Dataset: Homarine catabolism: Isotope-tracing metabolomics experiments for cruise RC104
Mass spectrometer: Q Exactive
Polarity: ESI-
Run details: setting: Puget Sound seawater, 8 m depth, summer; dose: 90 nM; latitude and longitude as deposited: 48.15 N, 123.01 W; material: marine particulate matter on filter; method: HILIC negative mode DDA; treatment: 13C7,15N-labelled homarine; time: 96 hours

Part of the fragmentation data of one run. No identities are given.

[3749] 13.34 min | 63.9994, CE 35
peak	mass/charge	RelativeIntensity
1	60.9655	23
2	63.9994	999

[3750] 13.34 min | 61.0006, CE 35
peak	mass/charge	RelativeIntensity
1	60.9919	999

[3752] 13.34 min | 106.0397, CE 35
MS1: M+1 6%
peak	mass/charge	RelativeIntensity
1	58.0543	6
2	59.9953	10
3	64.0180	112
4	65.0132	146
5	79.0288	7
6	102.9220	6
7	106.0398	999

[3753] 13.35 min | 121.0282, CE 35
peak	mass/charge	RelativeIntensity
1	53.9165	57
2	65.0133	82
3	65.9973	134
4	66.9037	71
5	66.9059	59
6	78.8874	60
7	78.9579	106
8	93.0333	501
9	94.0286	92
10	94.9917	246
11	115.8444	63
12	121.0283	999

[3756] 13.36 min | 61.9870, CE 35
peak	mass/charge	RelativeIntensity
1	61.9872	999
2	61.9952	246

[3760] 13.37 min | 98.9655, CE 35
peak	mass/charge	RelativeIntensity
1	57.0332	954
2	62.8880	842
3	63.0503	816
4	81.9649	999

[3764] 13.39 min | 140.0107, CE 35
peak	mass/charge	RelativeIntensity
1	74.9925	267
2	78.9578	999
3	140.0106	53

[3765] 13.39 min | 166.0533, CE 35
peak	mass/charge	RelativeIntensity
1	79.9561	456
2	80.9639	35
3	121.0284	40
4	122.0317	295
5	166.0535	999

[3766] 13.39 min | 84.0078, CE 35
peak	mass/charge	RelativeIntensity
1	53.7944	814
2	57.0334	999
3	59.5353	809
4	69.5849	864
5	72.6935	765

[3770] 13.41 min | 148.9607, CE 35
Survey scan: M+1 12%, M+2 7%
peak	mass/charge	RelativeIntensity
1	74.9925	566
2	148.9608	999

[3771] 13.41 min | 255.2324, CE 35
peak	mass/charge	RelativeIntensity
1	74.9926	10
2	78.9578	7
3	148.9608	9
4	172.9760	8
5	214.9331	7
6	215.9437	10
7	228.9324	7
8	241.9230	20
9	255.2327	999

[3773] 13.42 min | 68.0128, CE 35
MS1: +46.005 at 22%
peak	mass/charge	RelativeIntensity
1	50.0024	364
2	65.9972	19
3	68.0129	999

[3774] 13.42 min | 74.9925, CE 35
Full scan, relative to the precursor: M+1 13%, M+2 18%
peak	mass/charge	RelativeIntensity
1	74.9925	999

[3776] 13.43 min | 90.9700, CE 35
peak	mass/charge	RelativeIntensity
1	50.0024	19
2	56.8952	7
3	62.0688	7
4	74.9895	95
5	90.9701	999

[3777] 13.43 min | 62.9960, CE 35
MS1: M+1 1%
peak	mass/charge	RelativeIntensity
1	60.9919	6
2	62.9961	999

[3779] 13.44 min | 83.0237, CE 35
peak	mass/charge	RelativeIntensity
1	65.0133	14
2	66.9580	12
3	75.9540	8
4	77.0714	8
5	83.0238	999

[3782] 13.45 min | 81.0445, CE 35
peak	mass/charge	RelativeIntensity
1	64.0181	63
2	65.0132	158
3	78.9577	65
4	81.0445	999

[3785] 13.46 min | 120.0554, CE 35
peak	mass/charge	RelativeIntensity
1	53.9426	18
2	56.9913	16
3	61.9870	44
4	63.9256	17
5	65.0133	48
6	65.9973	26
7	69.0652	19
8	72.8945	19
9	76.0214	17
10	76.0360	16
11	79.0289	22
12	94.0754	18
13	95.0049	22
14	110.0948	19
15	120.0555	999

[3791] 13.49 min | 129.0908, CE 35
peak	mass/charge	RelativeIntensity
1	66.8906	188
2	129.0912	999

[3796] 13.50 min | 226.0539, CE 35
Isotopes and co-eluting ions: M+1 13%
peak	mass/charge	RelativeIntensity
1	57.0333	999
2	92.0493	97
3	141.0004	255
4	156.0115	994
5	226.0538	580

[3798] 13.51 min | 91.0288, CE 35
peak	mass/charge	RelativeIntensity
1	50.0024	174
2	59.0126	49
3	74.9895	566
4	91.0289	999

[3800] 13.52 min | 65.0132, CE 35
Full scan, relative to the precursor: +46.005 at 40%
peak	mass/charge	RelativeIntensity
1	64.0054	21
2	64.9690	11
3	65.0133	999

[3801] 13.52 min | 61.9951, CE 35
peak	mass/charge	RelativeIntensity
1	61.9871	999
2	61.9951	244

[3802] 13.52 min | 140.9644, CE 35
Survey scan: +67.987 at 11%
peak	mass/charge	RelativeIntensity
1	63.9611	54
2	74.9925	999

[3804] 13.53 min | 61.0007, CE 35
peak	mass/charge	RelativeIntensity
1	60.9919	999

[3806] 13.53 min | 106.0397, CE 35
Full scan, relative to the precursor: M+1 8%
peak	mass/charge	RelativeIntensity
1	59.9952	9
2	64.0180	107
3	65.0132	133
4	68.8789	6
5	79.0290	6
6	83.9890	6
7	103.9190	7
8	106.0398	999

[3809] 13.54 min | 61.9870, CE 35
peak	mass/charge	RelativeIntensity
1	61.9871	999
2	61.9951	255

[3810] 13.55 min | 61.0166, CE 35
peak	mass/charge	RelativeIntensity
1	60.9918	999

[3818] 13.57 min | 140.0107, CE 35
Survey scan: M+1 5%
peak	mass/charge	RelativeIntensity
1	74.9925	243
2	78.9578	999

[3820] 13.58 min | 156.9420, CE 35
peak	mass/charge	RelativeIntensity
1	74.9925	163
2	79.9799	42
3	90.9701	999
4	92.0493	79
5	93.0526	416
6	130.0399	97
7	133.9840	76
8	156.9423	58

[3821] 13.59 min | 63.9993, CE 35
peak	mass/charge	RelativeIntensity
1	58.8980	24
2	58.9685	22
3	59.0068	26
4	63.9994	999

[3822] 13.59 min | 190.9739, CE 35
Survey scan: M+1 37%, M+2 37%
peak	mass/charge	RelativeIntensity
1	76.9900	6
2	78.9577	15
3	90.9701	37
4	101.0168	5
5	103.0023	6
6	132.9833	18
7	134.9808	9
8	150.9583	31
9	164.9385	113
10	190.9741	999

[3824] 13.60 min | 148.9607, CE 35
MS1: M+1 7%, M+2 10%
peak	mass/charge	RelativeIntensity
1	74.9926	574
2	148.9609	999

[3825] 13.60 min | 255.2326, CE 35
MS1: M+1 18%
peak	mass/charge	RelativeIntensity
1	74.9925	15
2	78.9577	7
3	148.9608	12
4	172.9760	10
5	207.9480	7
6	224.2284	6
7	228.9327	15
8	241.9228	18
9	242.9222	5
10	255.2327	999

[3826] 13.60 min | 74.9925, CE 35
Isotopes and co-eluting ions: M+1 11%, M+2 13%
peak	mass/charge	RelativeIntensity
1	74.9925	999

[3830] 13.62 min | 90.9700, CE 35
peak	mass/charge	RelativeIntensity
1	50.0024	19
2	59.0126	8
3	64.0179	6
4	74.9895	83
5	90.9701	999

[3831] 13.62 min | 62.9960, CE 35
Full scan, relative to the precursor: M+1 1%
peak	mass/charge	RelativeIntensity
1	62.9961	999

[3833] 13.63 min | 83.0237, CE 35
peak	mass/charge	RelativeIntensity
1	65.0133	11
2	66.9579	15
3	75.9492	6
4	80.8725	6
5	83.0238	999

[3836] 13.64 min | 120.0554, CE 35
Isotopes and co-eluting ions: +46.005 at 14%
peak	mass/charge	RelativeIntensity
1	57.9170	17
2	61.9872	37
3	65.0133	38
4	79.0289	37
5	79.9399	16
6	94.9918	17
7	120.0555	999

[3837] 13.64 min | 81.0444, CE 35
peak	mass/charge	RelativeIntensity
1	64.0181	44
2	65.0133	171
3	76.0554	11
4	78.9578	40
5	81.0445	999

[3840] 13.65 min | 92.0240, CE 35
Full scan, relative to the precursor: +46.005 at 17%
peak	mass/charge	RelativeIntensity
1	50.0024	52
2	65.0133	999
3	75.9892	59
4	92.0241	624

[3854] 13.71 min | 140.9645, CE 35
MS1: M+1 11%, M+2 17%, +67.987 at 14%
peak	mass/charge	RelativeIntensity
1	74.9925	999

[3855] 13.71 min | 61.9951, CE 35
peak	mass/charge	RelativeIntensity
1	61.9871	999
2	61.9951	261

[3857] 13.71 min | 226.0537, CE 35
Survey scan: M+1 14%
peak	mass/charge	RelativeIntensity
1	57.0333	901
2	92.0493	74
3	141.0005	272
4	156.0115	999
5	212.9439	47
6	226.0538	611

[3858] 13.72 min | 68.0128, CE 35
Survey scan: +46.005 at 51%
peak	mass/charge	RelativeIntensity
1	50.0024	388
2	65.9973	34
3	68.0129	999

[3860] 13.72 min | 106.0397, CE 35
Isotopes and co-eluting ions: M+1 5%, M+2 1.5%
peak	mass/charge	RelativeIntensity
1	59.9952	11
2	64.0180	102
3	65.0133	143
4	79.0288	6
5	106.0398	999

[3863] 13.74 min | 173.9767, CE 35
peak	mass/charge	RelativeIntensity
1	74.9926	388
2	75.9933	236
3	76.0695	41
4	78.9577	44
5	80.0131	46
6	82.0398	52
7	90.9702	50
8	91.0287	40
9	132.0558	73
10	132.9833	123
11	133.9840	999
12	134.9808	123
13	147.0664	48
14	148.9608	275
15	155.9461	96
16	168.1234	48
17	173.9768	749

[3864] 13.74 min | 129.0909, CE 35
peak	mass/charge	RelativeIntensity
1	59.0126	340
2	61.9633	195
3	98.8633	197
4	108.8477	222
5	129.0906	999

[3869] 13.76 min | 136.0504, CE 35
peak	mass/charge	RelativeIntensity
1	59.0124	198
2	63.9610	221
3	67.0289	301
4	73.0086	161
5	75.0074	420
6	75.9649	159
7	76.0108	432
8	76.9899	175
9	78.9577	574
10	87.0510	170
11	95.0235	240
12	96.0316	395
13	96.0745	185
14	101.9698	194
15	106.0398	225
16	109.0396	223
17	116.0050	194
18	116.8597	190
19	118.0397	454
20	136.0505	999

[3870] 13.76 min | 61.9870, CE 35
peak	mass/charge	RelativeIntensity
1	61.9871	999
2	61.9951	260

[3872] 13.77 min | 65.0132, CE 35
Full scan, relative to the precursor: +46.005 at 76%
peak	mass/charge	RelativeIntensity
1	64.0054	20
2	64.9690	12
3	65.0133	999
